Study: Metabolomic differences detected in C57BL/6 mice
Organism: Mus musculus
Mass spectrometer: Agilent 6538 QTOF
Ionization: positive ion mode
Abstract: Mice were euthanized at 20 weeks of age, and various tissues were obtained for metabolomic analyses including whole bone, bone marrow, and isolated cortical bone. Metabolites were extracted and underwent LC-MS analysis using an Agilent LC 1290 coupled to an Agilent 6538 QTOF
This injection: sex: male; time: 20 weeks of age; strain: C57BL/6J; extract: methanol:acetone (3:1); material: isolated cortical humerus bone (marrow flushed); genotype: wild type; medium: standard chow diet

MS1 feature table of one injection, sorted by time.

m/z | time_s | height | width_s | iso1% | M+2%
224.909 | 1204 | 1.3e3 | 23 | - | -
205.905 | 1204 | 1.2e3 | 25 | - | -
114.088 | 1206 | 1.7e3 | 80 | - | -
108.077 | 1206 | 1.5e3 | 23 | - | -
245.095 | 1206 | 1.3e3 | 26 | - | -
285.271 | 1207 | 3.0e3 | 48 | - | -
137.106 | 1207 | 1.3e3 | 8 | - | -
150.912 | 1208 | 2.0e3 | 23 | - | -
191.938 | 1208 | 1.5e3 | 35 | - | -
173.076 | 1208 | 1.2e3 | 11 | - | -
247.124 | 1210 | 1.5e3 | 18 | - | -
128.069 | 1210 | 1.2e3 | 11 | - | -
137.962 | 1211 | 2.8e3 | 67 | - | -
297.158 | 1212 | 1.6e3 | 33 | - | -
102.937 | 1214 | 4.2e3 | 192 | - | -
226.948 | 1214 | 2.3e3 | 15 | - | -
270.912 | 1214 | 1.3e3 | 29 | - | -
172.856 | 1215 | 1.3e3 | 12 | - | -
120.964 | 1217 | 5.6e3 | 50 | - | -
217.097 | 1217 | 3.4e3 | 14 | - | -
102.053 | 1217 | 2.0e3 | 183 | - | -
111.943 | 1217 | 1.6e3 | 12 | - | -
153.000 | 1217 | 1.4e3 | 30 | - | -
204.889 | 1217 | 1.2e3 | 14 | - | -
178.903 | 1219 | 1.6e3 | 40 | - | -
204.884 | 1219 | 1.3e3 | 8 | - | -
347.125 | 1219 | 1.2e3 | 11 | - | -
156.887 | 1221 | 2.2e3 | 72 | - | -
277.210 | 1221 | 1.4e3 | 56 | - | -
130.155 | 1221 | 1.3e3 | 7 | - | -
160.982 | 1223 | 2.0e3 | 79 | - | -
178.024 | 1223 | 1.5e3 | 25 | - | -
305.239 | 1223 | 1.4e3 | 26 | - | -
256.261 | 1223 | 1.2e3 | 10 | - | -
110.056 | 1223 | 1.2e3 | 14 | - | -
143.991 | 1225 | 1.2e3 | 22 | - | -
111.940 | 1226 | 2.3e3 | 14 | - | -
381.291 | 1226 | 1.4e3 | 16 | - | -
245.106 | 1226 | 1.2e3 | 14 | - | -
134.940 | 1229 | 2.1e3 | 25 | - | -
193.928 | 1229 | 1.6e3 | 10 | - | -
121.964 | 1229 | 1.4e3 | 12 | - | -
138.101 | 1232 | 1.7e3 | 10 | - | -
105.008 | 1233 | 1.2e3 | 20 | - | -
168.951 | 1234 | 2.2e3 | 40 | - | -
285.276 | 1234 | 1.8e3 | 10 | - | -
151.918 | 1236 | 1.6e3 | 35 | - | -
215.083 | 1236 | 1.2e3 | 45 | - | -
130.922 | 1237 | 4.3e3 | 142 | - | -
220.932 | 1237 | 1.6e3 | 19 | - | -
204.884 | 1238 | 1.2e3 | 34 | - | -
100.928 | 1240 | 9.8e3 | 61 | - | -
142.970 | 1240 | 2.7e3 | 14 | - | -
217.103 | 1241 | 3.8e3 | 26 | - | -
136.927 | 1242 | 4.1e3 | 12 | - | -
1243.956 | 1242 | 2.4e3 | 252 | - | -
176.926 | 1245 | 6.1e3 | 161 | - | -
158.972 | 1245 | 3.4e3 | 26 | - | -
285.271 | 1245 | 2.4e3 | 11 | - | -
110.056 | 1247 | 1.7e3 | 18 | - | -
413.261 | 1248 | 2.6e3 | 336 | - | -
214.910 | 1249 | 3.2e3 | 14 | - | -
353.263 | 1252 | 2.9e3 | 217 | - | -
217.954 | 1253 | 1.4e3 | 19 | - | -
136.996 | 1255 | 4.4e3 | 12 | - | -
248.893 | 1255 | 1.4e3 | 20 | - | -
277.210 | 1255 | 1.4e3 | 68 | - | -
294.896 | 1256 | 1.5e3 | 41 | - | -
215.083 | 1256 | 1.2e3 | 18 | - | -
125.984 | 1257 | 2.0e3 | 25 | - | -
198.909 | 1257 | 1.4e3 | 29 | - | -
246.857 | 1257 | 1.3e3 | 15 | - | -
120.968 | 1259 | 4.0e3 | 8 | - | -
134.940 | 1260 | 2.2e3 | 7 | - | -
175.915 | 1260 | 1.8e3 | 11 | - | -
239.234 | 1260 | 1.6e3 | 12 | - | -
158.976 | 1262 | 2.6e3 | 7 | - | -
126.965 | 1262 | 2.1e3 | 15 | - | -
231.905 | 1262 | 1.5e3 | 18 | - | -
126.124 | 1262 | 1.4e3 | 26 | - | -
258.247 | 1262 | 1.4e3 | 20 | - | -
217.097 | 1263 | 4.3e3 | 33 | 18 | -
266.954 | 1263 | 1.2e3 | 31 | - | -
141.953 | 1264 | 5.4e3 | 16 | - | -
178.024 | 1264 | 1.3e3 | 14 | - | -
168.933 | 1267 | 1.6e3 | 16 | - | -
138.097 | 1268 | 2.3e3 | 11 | - | -
269.129 | 1268 | 1.7e3 | 7 | - | -
120.964 | 1271 | 3.6e3 | 20 | - | -
158.972 | 1271 | 2.7e3 | 23 | - | -
164.992 | 1271 | 1.3e3 | 5 | - | -
137.102 | 1271 | 1.2e3 | 20 | - | -
136.057 | 1277 | 3.6e3 | 83 | - | -
114.951 | 1277 | 2.5e3 | 19 | - | -
414.259 | 1277 | 1.5e3 | 29 | - | -
191.952 | 1277 | 1.3e3 | 16 | - | -
288.918 | 1277 | 1.2e3 | 35 | - | -
305.154 | 1278 | 1.9e3 | 23 | - | -
137.962 | 1278 | 1.7e3 | 40 | - | -
267.261 | 1281 | 1.3e3 | 18 | - | -
414.266 | 1281 | 1.3e3 | 71 | - | -
120.078 | 1281 | 1.3e3 | 41 | - | -
205.900 | 1281 | 1.2e3 | 10 | - | -
425.210 | 1282 | 1.8e3 | 41 | - | -
245.095 | 1282 | 1.7e3 | 48 | - | -
193.991 | 1282 | 1.6e3 | 31 | - | -
323.221 | 1282 | 1.3e3 | 12 | - | -
257.242 | 1283 | 4.8e3 | 398 | - | -
381.291 | 1283 | 1.6e3 | 57 | - | -
214.910 | 1285 | 1.7e3 | 5 | - | -
301.134 | 1286 | 1.9e3 | 298 | - | -
156.957 | 1286 | 1.5e3 | 22 | - | -
214.915 | 1289 | 1.3e3 | 12 | - | -
156.135 | 1289 | 1.2e3 | 23 | - | -
134.988 | 1289 | 1.2e3 | 8 | - | -
141.953 | 1293 | 1.6e3 | 11 | - | -
173.076 | 1293 | 1.6e3 | 69 | - | -
262.918 | 1298 | 1.2e3 | 33 | - | -
111.940 | 1300 | 2.1e3 | 12 | - | -
193.159 | 1300 | 1.5e3 | 8 | - | -
110.056 | 1301 | 1.7e3 | 15 | - | -
148.110 | 1301 | 1.3e3 | 14 | - | -
172.089 | 1302 | 1.5e3 | 11 | - | -
128.960 | 1302 | 1.2e3 | 25 | - | -
100.953 | 1304 | 7.1e3 | 34 | - | -
135.001 | 1304 | 1.2e3 | 12 | - | -
102.951 | 1305 | 1.8e3 | 33 | - | -
134.997 | 1306 | 1.2e3 | 15 | - | -
353.263 | 1311 | 2.1e3 | 20 | - | -
132.099 | 1311 | 1.3e3 | 14 | - | -
308.859 | 1313 | 1.7e3 | 12 | - | -
198.121 | 1316 | 1.2e3 | 11 | - | -
164.925 | 1317 | 5.8e3 | 33 | - | -
297.164 | 1317 | 1.5e3 | 61 | - | -
200.945 | 1317 | 1.4e3 | 29 | - | -
142.945 | 1317 | 1.4e3 | 19 | - | -
648.760 | 1320 | 2.4e3 | 16 | - | -
478.807 | 1320 | 1.9e3 | 19 | - | -
590.801 | 1321 | 3.2e3 | 16 | - | -
165.922 | 1321 | 3.2e3 | 23 | - | -
305.148 | 1321 | 2.4e3 | 19 | - | -
563.787 | 1321 | 2.4e3 | 16 | - | -
760.764 | 1321 | 1.7e3 | 12 | - | -
702.795 | 1321 | 1.5e3 | 11 | - | -
592.806 | 1321 | 1.5e3 | 15 | - | -
650.763 | 1321 | 1.4e3 | 11 | - | -
422.854 | 1321 | 1.2e3 | 18 | - | -
735.736 | 1321 | 1.2e3 | 20 | - | -
277.917 | 1323 | 5.7e3 | 22 | - | -
447.872 | 1323 | 3.2e3 | 18 | - | -
675.778 | 1323 | 3.1e3 | 10 | - | -
252.893 | 1323 | 1.9e3 | 19 | - | -
422.846 | 1323 | 1.7e3 | 20 | - | -
903.703 | 1323 | 1.3e3 | 14 | - | -
623.742 | 1323 | 1.2e3 | 14 | - | -
480.811 | 1323 | 1.2e3 | 10 | - | -
362.897 | 1324 | 6.6e3 | 22 | - | -
192.941 | 1324 | 5.9e3 | 23 | - | -
250.900 | 1324 | 4.8e3 | 19 | - | -
420.853 | 1324 | 3.7e3 | 19 | - | -
505.829 | 1324 | 3.5e3 | 16 | - | -
590.809 | 1324 | 3.5e3 | 12 | - | -
310.855 | 1324 | 2.4e3 | 15 | - | -
337.870 | 1324 | 2.0e3 | 20 | - | -
507.825 | 1324 | 1.7e3 | 14 | - | -
617.824 | 1324 | 1.6e3 | 14 | - | -
845.733 | 1324 | 1.3e3 | 11 | - | -
708.717 | 1324 | 1.3e3 | 14 | - | -
231.058 | 1324 | 1.3e3 | 8 | - | -
677.778 | 1324 | 1.3e3 | 11 | - | -
702.804 | 1324 | 1.2e3 | 16 | - | -
362.890 | 1326 | 6.9e3 | 18 | - | -
393.833 | 1326 | 2.4e3 | 20 | - | -
439.812 | 1326 | 2.4e3 | 11 | - | -
480.803 | 1326 | 1.8e3 | 8 | - | -
733.737 | 1326 | 1.6e3 | 18 | - | -
334.879 | 1326 | 1.6e3 | 20 | - | -
621.746 | 1326 | 1.4e3 | 16 | - | -
524.791 | 1326 | 1.4e3 | 8 | - | -
335.872 | 1327 | 6.0e3 | 18 | - | -
172.089 | 1327 | 1.7e3 | 49 | - | -
114.088 | 1327 | 1.5e3 | 31 | - | -
167.917 | 1327 | 1.5e3 | 18 | - | -
395.830 | 1327 | 1.4e3 | 18 | - | -
132.063 | 1327 | 1.3e3 | 11 | - | -
260.925 | 1328 | 2.0e3 | 27 | - | -
354.840 | 1328 | 1.9e3 | 18 | - | -
256.261 | 1328 | 1.2e3 | 34 | - | -
189.134 | 1330 | 1.7e3 | 46 | - | -
223.878 | 1330 | 1.6e3 | 26 | - | -
318.884 | 1330 | 1.6e3 | 19 | - | -
281.839 | 1330 | 1.4e3 | 8 | - | -
158.066 | 1331 | 2.5e3 | 12 | - | -
397.285 | 1331 | 1.2e3 | 15 | - | -
269.860 | 1332 | 1.6e3 | 19 | - | -
386.873 | 1332 | 1.3e3 | 22 | - | -
175.118 | 1334 | 2.5e3 | 18 | - | -
180.147 | 1334 | 1.8e3 | 23 | - | -
213.139 | 1334 | 1.8e3 | 22 | - | -
415.208 | 1334 | 1.7e3 | 25 | - | -
